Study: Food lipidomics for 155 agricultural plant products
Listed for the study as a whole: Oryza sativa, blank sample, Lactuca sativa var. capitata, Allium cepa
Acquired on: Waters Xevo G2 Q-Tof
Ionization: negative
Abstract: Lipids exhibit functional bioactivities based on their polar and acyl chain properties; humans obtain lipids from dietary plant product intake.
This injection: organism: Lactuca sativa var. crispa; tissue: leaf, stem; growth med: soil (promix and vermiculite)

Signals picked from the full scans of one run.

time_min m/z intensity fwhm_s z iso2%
12.45 673.472 3.4e2 6 - -
12.46 756.447 2.9e2 1 - -
12.46 148.049 2.3e2 1 - -
12.46 180.837 5.5e2 2 - -
12.46 939.527 3.4e2 2 - -
12.47 142.883 3.3e2 3 - -
12.47 100.934 6.1e2 2 - -
12.47 938.530 3.1e2 5 - -
12.48 694.461 3.4e2 3 - -
12.48 951.491 1.8e2 2 - -
12.48 691.433 3.7e2 1 - -
12.49 146.963 1.9e2 5 - -
12.49 320.715 3.6e2 2 - -
12.50 756.453 2.8e2 2 - -
12.51 158.977 6.0e2 2 - -
12.51 758.459 1.7e2 2 - -
12.51 136.052 1.7e2 2 - -
12.51 694.451 6.0e2 1 - -
12.51 142.884 3.3e2 2 - -
12.51 197.807 1.9e2 2 - -
12.52 124.052 3.4e2 1 - -
12.52 322.718 3.4e2 3 - -
12.53 699.499 4.4e2 1 - -
12.53 755.436 1.9e2 4 - -
12.53 322.713 2.5e2 4 - -
12.53 674.484 2.2e2 1 - -
12.54 123.058 2.6e2 3 - -
12.54 938.545 2.1e2 3 - -
12.55 756.447 2.4e2 4 - -
12.55 779.441 1.6e2 2 - -
12.56 691.433 3.7e2 4 - -
12.56 794.414 3.4e2 3 - -
12.56 697.487 5.8e2 3 1 -
12.56 231.931 2.0e2 3 - -
12.56 136.050 1.9e2 2 - -
12.58 137.035 2.6e2 2 - -
12.58 322.720 2.0e2 1 - -
12.59 146.967 3.0e2 4 - -
12.61 670.453 4.0e2 5 - -
12.61 124.051 3.2e2 2 - -
